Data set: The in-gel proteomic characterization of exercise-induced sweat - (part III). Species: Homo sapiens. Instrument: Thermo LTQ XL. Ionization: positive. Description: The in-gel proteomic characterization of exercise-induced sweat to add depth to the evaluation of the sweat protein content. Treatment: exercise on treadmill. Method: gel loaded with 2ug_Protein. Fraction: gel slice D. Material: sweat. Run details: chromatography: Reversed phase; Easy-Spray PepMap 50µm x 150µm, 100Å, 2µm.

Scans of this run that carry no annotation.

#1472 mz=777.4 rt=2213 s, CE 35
**Main peaks** 447.3, 633.5, 741.4, 742.4, 759.0, 759.6, 760.5
**Other peaks** 276.2, 390.4, 568.3, 585.4, 586.3, 698.5, 714.9, 715.5, 716.6, 733.4, 747.3

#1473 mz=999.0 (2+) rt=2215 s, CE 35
**Main peaks** 484.3, 597.5, 725.5, 854.5, 967.5, 980.9, 981.7, 1126.7, 1195.8, 1214.9, 1310.7, 1311.8, 1423.8, 1424.8, 1495.6, 1496.7, 1513.7, 1514.7

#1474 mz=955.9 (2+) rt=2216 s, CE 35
**Main peaks** 777.4, 890.2
**Other peaks** 447.3, 690.4, 778.6, 881.1, 889.5, 938.5, 1003.4, 1116.4, 1134.4, 1163.6, 1450.8, 1451.8, 1464.6, 1778.8, 1779.8

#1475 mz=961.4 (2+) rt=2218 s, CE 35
**Main peaks** 860.7
**Other peaks** 828.7, 930.7, 943.6

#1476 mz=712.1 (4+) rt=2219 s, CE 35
**Main peaks** 511.8, 597.6, 629.7, 638.7, 639.4, 647.7, 677.3, 678.5, 679.6, 686.5, 693.2, 694.4, 702.6, 703.5, 773.7, 848.6, 912.0, 996.3

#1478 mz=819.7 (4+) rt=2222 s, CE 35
**Main peaks** 737.9, 773.5, 801.9, 866.0, 881.8, 901.8, 915.5, 937.3, 958.5, 1021.2
**Other peaks** 645.7, 688.8, 702.4, 705.0, 802.8, 830.7, 866.7, 952.5

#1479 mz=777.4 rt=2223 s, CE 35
**Main peaks** 447.4, 633.4, 742.5, 759.5, 760.5
**Other peaks** 276.2, 390.2, 585.2, 586.4, 603.4, 698.6, 715.5, 716.4, 732.9, 733.6, 741.4, 747.4, 758.6

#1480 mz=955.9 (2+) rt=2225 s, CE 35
**Main peaks** 777.4, 890.2
**Other peaks** 447.3, 690.4, 778.5, 881.2, 938.3, 1003.4, 1116.4, 1134.5, 1163.6, 1221.6, 1450.8, 1464.7, 1778.8, 1779.7

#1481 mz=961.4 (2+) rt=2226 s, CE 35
**Main peaks** 860.5
**Other peaks** 828.5, 943.6

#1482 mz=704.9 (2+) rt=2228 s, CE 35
**Main peaks** 668.1, 668.9, 686.4, 687.2, 695.2, 696.2, 741.4, 781.5, 944.6, 1045.5
**Other peaks** 447.3, 505.5, 592.0, 610.4, 678.5, 688.3, 723.4, 1158.8

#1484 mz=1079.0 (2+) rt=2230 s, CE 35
**Main peaks** 964.5, 1193.5
**Other peaks** 893.3, 946.4, 998.2, 1007.3, 1041.4, 1047.6, 1055.7, 1060.8, 1061.6, 1063.5, 1175.5, 1176.7, 1264.5, 1680.7, 1740.0, 1880.8

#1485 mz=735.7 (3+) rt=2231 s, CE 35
**Main peaks** 855.2, 863.6, 864.2, 913.2, 969.5, 970.2
**Other peaks** 353.2, 480.3, 643.2, 692.5, 714.6, 717.7, 718.6, 724.3, 799.7, 914.1, 933.2, 1026.3

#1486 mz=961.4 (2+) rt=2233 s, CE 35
**Main peaks** 860.4, 861.1
**Other peaks** 685.2, 702.2, 828.5, 846.5, 930.7, 943.4, 944.3

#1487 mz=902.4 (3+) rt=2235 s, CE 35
**Main peaks** 694.3, 728.4, 751.4, 836.9, 838.9, 878.2, 880.8, 884.5, 885.5, 887.1, 959.9, 968.8, 1006.7, 1012.0, 1165.6
**Other peaks** 683.3, 752.5, 868.9

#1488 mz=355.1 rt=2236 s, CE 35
**Main peaks** 267.0
**Other peaks** 284.9, 337.1, 339.1

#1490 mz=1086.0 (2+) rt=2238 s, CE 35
**Main peaks** 964.5, 1189.6, 1207.5
**Other peaks** 893.3, 946.5, 947.5, 1048.6, 1068.0, 1068.7, 1190.6, 1278.6, 1694.8

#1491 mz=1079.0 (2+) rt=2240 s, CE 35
**Main peaks** 964.5, 1060.7, 1061.6, 1193.5
**Other peaks** 946.7, 947.6, 948.5, 949.6, 998.0, 1032.5, 1041.5, 1055.7, 1063.7, 1175.6, 1176.5, 1191.7, 1208.7, 1680.7

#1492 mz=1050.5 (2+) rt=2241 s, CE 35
**Main peaks** 875.5, 893.5, 907.5, 1032.4, 1033.3, 1189.6, 1190.6, 1193.5, 1207.6
**Other peaks** 876.5, 1006.6, 1007.6, 1175.5, 1176.6, 1207.0, 1208.6, 1680.7, 1694.7

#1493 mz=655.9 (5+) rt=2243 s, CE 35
**Main peaks** 543.4, 740.1, 763.1, 792.0
**Other peaks** 544.0, 607.0, 680.8, 701.8, 709.2, 741.4, 758.6, 782.7, 787.3, 864.6

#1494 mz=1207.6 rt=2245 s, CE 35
**Main peaks** 1189.5, 1190.6
**Other peaks** 1006.5, 1075.4, 1171.5, 1172.5

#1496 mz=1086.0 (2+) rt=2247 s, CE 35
**Main peaks** 964.5, 1189.6, 1207.7
**Other peaks** 946.5, 947.6, 1048.7, 1067.9, 1068.6, 1190.6, 1207.1, 1694.8

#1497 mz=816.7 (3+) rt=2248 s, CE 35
**Main peaks** 662.1, 719.1, 776.6, 876.4, 941.0, 941.6, 997.8, 1047.5
**Other peaks** 437.1, 520.3, 535.3, 679.3, 697.3, 803.4, 877.1, 932.3, 1103.5, 1104.2

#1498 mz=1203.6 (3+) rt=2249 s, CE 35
**Main peaks** 1105.6, 1111.3, 1111.9, 1165.7, 1170.9, 1171.7, 1186.1, 1188.7, 1289.0, 1361.0, 1404.5, 1461.6, 1518.4, 1552.6, 1561.3, 1562.1, 1611.4, 1666.3

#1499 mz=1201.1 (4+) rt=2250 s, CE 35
**Main peaks** 1143.9, 1148.5, 1266.0, 1304.3, 1327.8, 1351.5, 1404.8, 1438.5, 1530.9, 1805.8
**Other peaks** 1173.2, 1236.9, 1399.0, 1492.8, 1511.8, 1525.0, 1561.6, 1805.0

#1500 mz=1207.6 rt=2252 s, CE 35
**Main peaks** 1189.0, 1189.7, 1190.7
**Other peaks** 1075.6, 1153.9, 1154.5, 1171.6, 1172.6

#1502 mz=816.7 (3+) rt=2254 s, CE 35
**Main peaks** 776.6, 876.7, 941.3, 997.7
**Other peaks** 437.2, 535.4, 550.2, 662.2, 679.3, 697.4, 719.1, 803.5, 897.5, 932.3, 988.8, 1047.2, 1047.8, 1103.7

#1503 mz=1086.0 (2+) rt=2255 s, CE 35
**Main peaks** 964.5, 1189.5, 1207.5
**Other peaks** 893.4, 946.5, 1048.6, 1059.6, 1068.0, 1068.7, 1190.6, 1278.6, 1595.6, 1694.7

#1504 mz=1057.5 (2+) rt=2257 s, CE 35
**Main peaks** 907.5, 1189.6, 1207.5
**Other peaks** 889.5, 890.5, 893.4, 939.0, 946.6, 1005.0, 1007.5, 1020.5, 1039.8, 1103.8, 1190.5, 1694.7

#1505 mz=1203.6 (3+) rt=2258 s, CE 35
**Main peaks** 1111.4, 1112.2, 1165.7, 1170.7, 1171.6, 1186.6, 1360.9, 1404.6, 1452.7, 1461.5, 1462.4, 1518.5, 1552.5, 1561.3, 1562.1, 1611.2, 1612.1, 1667.0

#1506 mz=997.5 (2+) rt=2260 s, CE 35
**Main peaks** 520.3, 718.9, 803.5, 804.5, 979.8, 1062.6, 1069.6, 1191.7, 1192.7, 1322.8, 1323.7, 1474.7, 1475.8
**Other peaks** 876.4, 877.1, 1191.1, 1436.7, 1700.8

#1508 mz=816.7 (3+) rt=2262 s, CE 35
**Main peaks** 776.6, 876.7, 941.2, 997.8, 1047.3
**Other peaks** 437.1, 535.4, 550.2, 661.9, 679.2, 719.1, 792.3, 803.5, 897.4, 932.2, 965.2, 988.8, 1103.8

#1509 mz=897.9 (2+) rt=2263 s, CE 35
**Main peaks** 447.3, 690.5, 777.5, 778.5, 880.6, 1000.4
**Other peaks** 633.5, 691.5, 774.3, 869.7, 879.9, 887.4, 1001.5, 1003.6, 1018.5, 1087.4, 1330.6, 1348.6

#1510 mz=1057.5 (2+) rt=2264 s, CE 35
**Main peaks** 907.5, 945.6, 1189.6, 1207.5
**Other peaks** 889.5, 939.0, 946.5, 964.5, 1005.4, 1039.4, 1040.3, 1094.7, 1103.3, 1103.9, 1113.0, 1190.5, 1206.9, 1694.7

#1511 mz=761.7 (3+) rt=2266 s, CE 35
**Main peaks** 596.9, 605.7, 653.2, 662.3, 743.4, 744.3, 750.2, 947.4, 956.3, 961.6, 995.4, 1004.1, 1012.9, 1060.4, 1061.1, 1069.3, 1074.8
**Other peaks** 746.4

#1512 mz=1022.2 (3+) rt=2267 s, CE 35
**Main peaks** 725.4, 834.3, 838.3, 881.9, 890.9, 948.9, 951.5, 958.8, 1003.8, 1004.6, 1057.4, 1058.0, 1114.4, 1170.9, 1287.8
**Other peaks** 956.6, 957.7, 1007.7

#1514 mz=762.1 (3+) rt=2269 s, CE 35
**Main peaks** 597.1, 605.8, 653.3, 662.5, 750.2, 750.8, 961.6, 962.6, 1013.3, 1061.1, 1069.8, 1074.6
**Other peaks** 654.1, 744.4, 956.8, 1004.7, 1060.4, 1069.1

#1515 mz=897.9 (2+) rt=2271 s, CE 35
**Main peaks** 447.4, 690.4, 777.4, 778.5, 880.6, 1000.5
**Other peaks** 633.4, 691.4, 774.4, 872.5, 879.9, 887.4, 1001.5, 1003.7, 1018.5, 1087.4, 1330.6, 1348.5

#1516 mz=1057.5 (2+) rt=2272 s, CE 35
**Main peaks** 889.7, 907.4, 945.6, 946.7, 964.3, 1005.4, 1038.8, 1039.7, 1103.8, 1112.6, 1207.6, 1392.6
**Other peaks** 944.4, 1006.1, 1030.2, 1035.7, 1038.2, 1094.8

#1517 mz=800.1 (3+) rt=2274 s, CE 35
**Main peaks** 391.3, 398.2, 538.3, 625.3, 743.3, 754.5, 766.6, 788.3, 867.5, 887.7, 931.3, 1001.3, 1004.5, 1005.2, 1048.1, 1048.7, 1112.9
**Other peaks** 995.6

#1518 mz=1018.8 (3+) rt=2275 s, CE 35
**Main peaks** 1000.5, 1001.5
**Other peaks** 752.3, 887.7, 903.5, 904.4, 964.5, 978.5, 982.6, 983.5, 988.0, 990.4, 996.4, 997.6, 999.8, 1095.9, 1195.5, 1298.9

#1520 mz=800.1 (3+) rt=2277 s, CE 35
**Main peaks** 391.2, 398.3, 538.3, 625.3, 743.4, 754.5, 766.4, 788.3, 867.5, 887.4, 888.1, 931.0, 931.6, 1001.3, 1004.5, 1005.2, 1048.0, 1112.8

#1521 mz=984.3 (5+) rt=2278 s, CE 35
**Main peaks** 928.0, 932.3, 1080.3, 1242.7
**Other peaks** 841.2, 911.3, 967.6, 968.3, 1013.5, 1051.1, 1113.3, 1124.9, 1156.1, 1176.5, 1193.5, 1194.6, 1236.9, 1242.0

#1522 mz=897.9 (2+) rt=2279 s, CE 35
**Main peaks** 447.3, 690.4, 777.4, 879.9, 1000.4
**Other peaks** 633.5, 774.3, 869.5, 872.6, 880.6, 887.3, 1003.6, 1018.4, 1069.3, 1087.6, 1105.4, 1330.5, 1348.6

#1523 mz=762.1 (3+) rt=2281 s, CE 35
**Main peaks** 653.1, 662.1, 743.5, 744.4, 750.3, 961.6, 1004.0, 1060.6, 1069.6, 1074.6
**Other peaks** 597.2, 605.3, 606.0, 719.8, 846.6, 1012.9, 1029.5, 1069.0

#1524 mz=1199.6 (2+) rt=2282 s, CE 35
**Main peaks** 867.5, 1001.2, 1143.6, 1144.7, 1181.5, 1182.3, 1255.7, 1256.8, 1258.8, 1414.8, 1653.8, 1655.0, 1740.8
**Other peaks** 625.3, 1051.0, 1140.8, 1415.8, 1485.7

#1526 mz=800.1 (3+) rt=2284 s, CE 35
**Main peaks** 391.2, 398.3, 538.3, 625.3, 743.4, 754.5, 766.6, 867.5, 887.7, 931.0, 1000.9, 1004.7, 1048.3, 1112.8
**Other peaks** 787.9, 995.7, 996.6, 1258.6

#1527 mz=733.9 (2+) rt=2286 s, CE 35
**Main peaks** 575.4, 654.5, 659.5, 668.3
**Other peaks** 536.7, 579.3, 609.8, 619.0, 620.4, 645.6, 650.6, 707.4, 715.5, 716.4, 921.6, 987.6, 1034.6, 1149.6

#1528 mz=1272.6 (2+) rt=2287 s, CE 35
**Main peaks** 764.4, 1080.8, 1089.4, 1150.5, 1170.8, 1465.7, 1594.7, 1595.8, 1763.8, 1764.8, 1780.8, 1781.7
**Other peaks** 765.5, 949.5, 950.4, 1079.6, 1255.4, 1762.8

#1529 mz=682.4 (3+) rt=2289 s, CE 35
**Main peaks** 664.4, 712.5, 900.2
**Other peaks** 356.8, 553.3, 567.9, 595.9, 637.6, 638.5, 647.3, 665.5, 667.1, 673.4, 778.0, 875.8, 950.7, 974.7, 1204.7

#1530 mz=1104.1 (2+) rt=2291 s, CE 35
**Main peaks** 803.4, 1038.5, 1039.2, 1047.1, 1047.8, 1081.5, 1085.6, 1086.7, 1322.7, 1403.9
**Other peaks** 804.4, 983.2, 990.0, 1054.7, 1078.3, 1087.8, 1436.9, 1686.8

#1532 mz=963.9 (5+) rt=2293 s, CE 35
**Main peaks** 903.4, 1204.3
**Other peaks** 1147.9, 1152.1, 1203.6, 1241.8, 1308.6

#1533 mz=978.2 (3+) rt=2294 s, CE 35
**Main peaks** 464.4, 579.5, 678.3, 806.6, 853.3, 908.6, 917.4, 934.5, 960.7, 1047.6, 1144.2, 1160.8, 1177.9, 1235.4, 1263.5, 1272.9, 1286.0, 1329.6

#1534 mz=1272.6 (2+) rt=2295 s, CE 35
**Main peaks** 764.4, 1080.7, 1089.2, 1150.6, 1170.8, 1255.3, 1465.6, 1594.8, 1595.8, 1763.8, 1764.8, 1780.7, 1781.9
**Other peaks** 949.5, 950.5, 1079.6, 1466.7, 1693.7

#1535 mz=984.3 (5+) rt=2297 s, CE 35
**Main peaks** 496.4, 579.1, 625.2, 715.5, 813.2, 838.7, 910.0, 920.6, 952.1, 954.6, 956.5, 960.5, 966.6, 967.6, 968.4, 1031.7, 1051.7, 1236.9

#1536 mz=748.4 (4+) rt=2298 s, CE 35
**Main peaks** 645.2, 730.6, 731.4, 782.9, 815.8, 852.8, 858.7
**Other peaks** 697.6, 721.7, 729.9, 738.9, 739.7, 804.9, 805.5, 881.4, 910.4, 1081.8, 1130.1

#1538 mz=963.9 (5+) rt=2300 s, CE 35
**Main peaks** 903.3, 1204.1
**Other peaks** 1147.5, 1152.0, 1203.5, 1270.6, 1308.6

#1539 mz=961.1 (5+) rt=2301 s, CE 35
**Main peaks** 860.5, 903.4, 1143.9, 1148.6, 1203.8, 1204.5
**Other peaks** 653.6, 746.7, 902.7, 911.7, 929.5, 930.2, 1074.8, 1148.0, 1168.3, 1199.3, 1237.0, 1304.1

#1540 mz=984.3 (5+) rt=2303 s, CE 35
**Main peaks** 932.4, 967.7, 1080.1, 1193.5, 1197.5, 1242.6, 1243.3
**Other peaks** 927.9, 953.2, 966.6, 968.8, 1013.4, 1014.1, 1051.0, 1076.4, 1080.9, 1113.1, 1198.7

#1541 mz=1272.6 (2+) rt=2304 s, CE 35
**Main peaks** 764.4, 949.5, 950.5, 1089.3, 1150.6, 1151.6, 1170.9, 1465.8, 1466.8, 1594.7, 1595.8, 1763.8, 1764.8, 1780.7, 1781.7
**Other peaks** 1079.4, 1255.5, 1766.0

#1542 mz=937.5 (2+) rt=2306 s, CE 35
**Main peaks** 836.5
**Other peaks** 906.6

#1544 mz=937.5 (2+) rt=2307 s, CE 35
**Main peaks** 836.7

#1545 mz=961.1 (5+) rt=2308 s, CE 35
**Main peaks** 903.5, 1144.4, 1148.6, 1168.9, 1173.3, 1203.9, 1204.5
**Other peaks** 860.4, 902.7, 911.3, 929.6, 1079.7, 1104.6, 1140.2, 1143.5, 1147.5, 1151.5, 1176.9

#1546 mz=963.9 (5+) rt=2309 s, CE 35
**Main peaks** 903.4, 1204.1
**Other peaks** 604.1, 653.6, 746.5, 747.1, 911.1, 911.8, 937.9, 941.6, 944.4, 1076.4, 1147.5, 1151.5, 1152.2, 1203.5, 1241.8, 1308.7

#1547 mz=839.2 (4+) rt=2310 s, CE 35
**Main peaks** 758.5, 770.6, 774.4, 808.2, 820.6, 821.5, 826.0, 860.3, 998.9, 1199.9, 1299.1
**Other peaks** 764.6, 822.2, 825.0, 827.1, 958.9, 1016.7, 1156.4

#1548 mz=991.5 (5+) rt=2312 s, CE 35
**Main peaks** 729.6, 822.4, 936.4, 940.7, 960.3, 963.5, 969.8, 973.5, 974.6, 1204.0, 1303.8
**Other peaks** 927.5, 955.6, 961.4, 970.8, 1114.2, 1206.0, 1253.6

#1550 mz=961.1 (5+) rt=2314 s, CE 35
**Main peaks** 903.5, 1148.5, 1204.2
**Other peaks** 653.6, 746.6, 860.4, 911.2, 911.9, 938.2, 1132.1, 1144.4, 1147.4, 1151.6, 1168.5, 1172.9, 1176.8, 1237.2, 1266.2

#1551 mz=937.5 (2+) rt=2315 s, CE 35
**Main peaks** 836.7

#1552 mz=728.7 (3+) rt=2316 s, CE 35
**Main peaks** 622.1, 717.7, 800.7, 915.5, 971.6, 972.3
**Other peaks** 359.2, 679.7, 691.0, 694.5, 711.8, 802.6, 858.0, 858.7, 906.4, 913.4, 914.5, 963.2

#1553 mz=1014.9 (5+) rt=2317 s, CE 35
**Main peaks** 893.1, 970.5, 983.8, 996.7, 997.6, 1064.4, 1130.7, 1293.1
**Other peaks** 883.0, 910.9, 965.7, 971.7, 987.8, 988.8, 1163.5, 1193.5, 1215.2, 1280.1

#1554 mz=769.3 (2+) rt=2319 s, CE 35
**Main peaks** 596.1, 705.3, 737.7, 750.4, 751.4, 752.4, 759.5, 760.3
**Other peaks** 530.3, 652.2, 654.8, 686.7, 732.5, 741.2, 747.6, 754.2, 962.8, 1004.8

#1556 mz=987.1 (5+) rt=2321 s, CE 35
**Main peaks** 932.3, 967.9, 1080.2, 1242.7
**Other peaks** 848.1, 911.2, 927.9, 946.3, 1013.5, 1051.0, 1113.2, 1124.9, 1156.0, 1189.5, 1190.5, 1207.5, 1208.5, 1236.7

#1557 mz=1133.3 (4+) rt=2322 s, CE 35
**Main peaks** 1080.6, 1113.6, 1314.7, 1348.2, 1426.0, 1440.5, 1669.3, 1670.0
**Other peaks** 1076.1, 1107.8, 1175.6, 1213.5, 1237.4, 1261.3, 1314.1, 1325.9, 1402.4, 1434.8

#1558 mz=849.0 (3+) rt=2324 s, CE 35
**Main peaks** 733.6, 764.4, 765.5, 780.4, 789.3, 797.6, 798.3, 830.3, 831.4, 950.4, 1079.7, 1080.7, 1089.4, 1170.9, 1207.6
**Other peaks** 640.3, 827.0, 836.1

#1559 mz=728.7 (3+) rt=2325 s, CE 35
**Main peaks** 622.1, 915.3, 972.0
**Other peaks** 359.3, 457.2, 679.6, 691.0, 694.4, 710.1, 711.7, 717.4, 800.4, 801.3, 802.6, 906.8, 913.7, 916.2, 971.4
